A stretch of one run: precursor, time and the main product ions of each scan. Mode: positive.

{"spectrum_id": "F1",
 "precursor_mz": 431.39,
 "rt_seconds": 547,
 "mz": [305.1660, 326.1236, 327.1530, 340.2208, 358.2297, 402.1762, 403.1674, 404.3360],
 "intensity": [7, 15, 2, 4, 5, 100, 25, 4]}

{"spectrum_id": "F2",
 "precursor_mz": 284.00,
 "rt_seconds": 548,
 "mz": [89.9243, 91.1073, 97.9032, 107.0152, 125.9338, 130.0439, 154.1030, 158.0466, 158.8927, 164.8687, 167.9572, 173.0275, 177.0561, 186.8830, 202.0480, 205.2481, 207.1811, 208.9740, 211.9576, 215.0067, 216.1161, 217.0526, 224.1691, 237.0391, 238.2471, 239.1494, 251.1564, 252.0420, 253.1470, 254.2313, 255.0667, 265.1964, 265.9995, 267.0188, 268.9760, 270.1839],
 "intensity": [3, 2, 19, 3, 15, 7, 9, 100, 4, 5, 5, 9, 6, 7, 3, 2, 2, 9, 4, 4, 2, 3, 5, 59, 8, 12, 22, 16, 43, 3, 28, 16, 3, 6, 3, 2]}

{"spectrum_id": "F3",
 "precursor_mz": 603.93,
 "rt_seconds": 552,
 "mz": [305.1867, 306.2934, 308.1652, 352.1004, 353.2014, 374.2678, 384.0825, 385.2255, 430.1363, 431.2061, 439.1709, 477.1356, 478.2639, 482.1474, 483.2104, 484.1554, 485.2168, 498.2086, 499.2688, 500.2306, 513.2977, 528.2201, 529.2148, 530.2410, 531.2234, 535.2644, 543.7201, 544.5549, 545.3959, 557.0715, 560.1427, 574.2285, 575.2322, 576.3477, 584.6760, 585.5670],
 "intensity": [8, 8, 7, 10, 6, 5, 8, 11, 6, 15, 7, 9, 17, 5, 13, 7, 16, 9, 47, 5, 12, 16, 82, 16, 27, 5, 7, 8, 6, 8, 4, 11, 100, 11, 6, 8]}

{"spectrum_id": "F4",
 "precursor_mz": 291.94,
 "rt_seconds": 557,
 "mz": [106.9081, 139.9453, 151.1553, 156.9939, 159.0414, 164.9294, 165.9599, 172.1883, 176.0740, 179.8988, 180.9005, 209.9959, 217.2205, 224.1413, 230.8973, 244.8795, 261.0601, 262.9960, 264.2913, 276.9620],
 "intensity": [6, 9, 29, 9, 40, 57, 12, 22, 11, 42, 20, 23, 43, 6, 18, 53, 5, 100, 62, 17]}

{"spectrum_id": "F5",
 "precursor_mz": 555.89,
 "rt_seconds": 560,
 "mz": [305.1671, 430.1529, 451.1942, 452.2978, 465.1675, 483.1699, 499.2617, 527.2163, 528.1935, 529.3422],
 "intensity": [7, 7, 14, 3, 2, 5, 3, 100, 26, 5]}

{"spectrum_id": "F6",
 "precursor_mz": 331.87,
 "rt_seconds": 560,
 "mz": [135.9964, 148.0283, 165.0390, 170.0307, 185.9706, 200.1552, 201.1002, 206.0079, 207.0210, 208.0370, 261.0537, 272.0867, 273.7558, 287.1144, 290.3311, 305.1492, 314.2684, 315.1683],
 "intensity": [6, 9, 2, 2, 18, 2, 3, 100, 12, 8, 70, 6, 4, 8, 3, 9, 2, 4]}

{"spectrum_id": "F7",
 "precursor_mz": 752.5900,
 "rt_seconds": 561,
 "mz": [455.2570, 468.3245, 494.8484, 495.5399, 497.4596, 525.4106, 580.6232, 604.3977, 605.1227, 606.3590, 608.1531, 619.3517, 620.1862, 626.2395, 627.5007, 649.5085, 663.0880, 667.8472, 679.7582, 683.3969, 690.6339, 691.5023, 692.4326, 693.6265, 694.5529, 707.5333, 708.5072, 709.4706, 719.0657, 719.7003, 723.6183, 724.5259, 728.7335, 733.2782, 734.1110, 735.4509],
 "intensity": [13, 12, 12, 13, 13, 14, 19, 19, 20, 14, 12, 12, 13, 35, 53, 12, 14, 13, 12, 24, 27, 26, 100, 43, 18, 21, 94, 17, 14, 27, 30, 36, 17, 23, 19, 14]}

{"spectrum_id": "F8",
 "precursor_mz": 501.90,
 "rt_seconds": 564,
 "mz": [219.0147, 285.9397, 333.0743, 352.8660, 354.0489, 355.0352, 356.0914, 361.1178, 365.1843, 369.8999, 374.1133, 375.1638, 376.1382, 377.2274, 389.1844, 390.1049, 404.1549, 405.1731, 417.0360, 427.0832, 433.1670, 434.1003, 439.5013, 440.2652, 441.2585, 443.1345, 455.1613, 456.1364, 457.1372, 458.3729, 459.2019, 469.3605, 470.3660, 473.9706, 483.2309, 484.0880],
 "intensity": [13, 18, 12, 10, 45, 62, 41, 41, 12, 10, 23, 27, 100, 69, 22, 15, 11, 12, 18, 11, 21, 15, 11, 13, 42, 16, 16, 11, 18, 14, 62, 11, 11, 36, 32, 24]}

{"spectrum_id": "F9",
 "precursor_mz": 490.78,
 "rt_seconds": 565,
 "mz": [213.1165, 321.2426, 343.0480, 343.8796, 347.3021, 355.1516, 361.9690, 363.0773, 365.2677, 371.1342, 377.1240, 378.0194, 379.0465, 392.4138, 393.0833, 394.1461, 401.4768, 404.9712, 406.1193, 415.1864, 416.2391, 417.4416, 422.0900, 423.0848, 430.0245, 431.2574, 432.3488, 433.3104, 445.3590, 446.1049, 447.0702, 457.5616, 459.4969, 471.5301, 472.4194, 473.4012],
 "intensity": [30, 18, 30, 52, 19, 35, 28, 46, 32, 20, 21, 33, 33, 17, 30, 25, 23, 27, 18, 24, 19, 21, 49, 20, 100, 87, 34, 40, 19, 37, 30, 33, 47, 43, 60, 77]}

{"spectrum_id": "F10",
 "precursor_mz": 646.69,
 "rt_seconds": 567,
 "mz": [333.3090, 340.8500, 373.8052, 389.0159, 462.4971, 465.4364, 483.4408, 499.8756, 518.1079, 519.1808, 520.9824, 527.2940, 529.4629, 541.2251, 545.4908, 547.8481, 557.1575, 578.0812, 579.1119, 584.7478, 585.6350, 586.3920, 587.4116, 589.2867, 599.6271, 601.9048, 602.7114, 603.4496, 609.3132, 613.3768, 614.3927, 615.3625, 618.4604, 627.5661, 628.6725, 629.7964],
 "intensity": [17, 13, 14, 12, 17, 17, 9, 10, 10, 9, 54, 10, 10, 9, 12, 10, 16, 13, 10, 16, 16, 53, 100, 32, 22, 12, 13, 15, 12, 22, 27, 10, 10, 49, 50, 21]}

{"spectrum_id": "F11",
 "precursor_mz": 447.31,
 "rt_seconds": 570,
 "mz": [164.0332, 164.9412, 185.0962, 290.1282, 291.1635, 295.0581, 296.0611, 300.3277, 305.2469, 306.0342, 315.1711, 319.9290, 321.2371, 322.1065, 330.0236, 334.2176, 346.3704, 357.1080, 359.3665, 379.0421, 389.2649, 397.0399, 402.7322, 411.1433, 415.4297, 418.1081, 419.2335, 429.2310],
 "intensity": [76, 9, 14, 19, 13, 20, 8, 5, 100, 5, 3, 27, 3, 18, 11, 26, 10, 11, 14, 36, 17, 10, 7, 21, 19, 65, 21, 4]}

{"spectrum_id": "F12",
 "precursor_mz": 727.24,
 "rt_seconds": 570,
 "mz": [305.2439, 308.2234, 352.3373, 370.2385, 373.1754, 387.2522, 430.1972, 433.2242, 477.2503, 509.2343, 542.5212, 555.2763, 563.2330, 581.3666, 595.2751, 602.2651, 607.2937, 609.3287, 623.3073, 624.5436, 637.3087, 653.2280, 655.3580, 666.4672, 667.4553, 671.2681, 683.6318, 699.3248, 700.3300],
 "intensity": [4, 5, 3, 4, 10, 2, 7, 5, 7, 7, 2, 9, 7, 2, 2, 7, 7, 10, 27, 3, 4, 43, 12, 17, 11, 2, 2, 100, 3]}

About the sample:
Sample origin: Mus musculus
Acquired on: LTQ FT
Study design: Mouse embryo tissue sections at embryonic day 12.5 or 15.5 were analysed by nanoDESI mass spectrometry with data-dependent MS/MS. Different embryonic regions (spinal cord, motor pool, limb, abdomen, trunk) and solvents were sampled, covering phospholipids and small metabolites.
Material: trunk tissue section
Title: mouse embryo tissue section nanoDESI data dependent collection
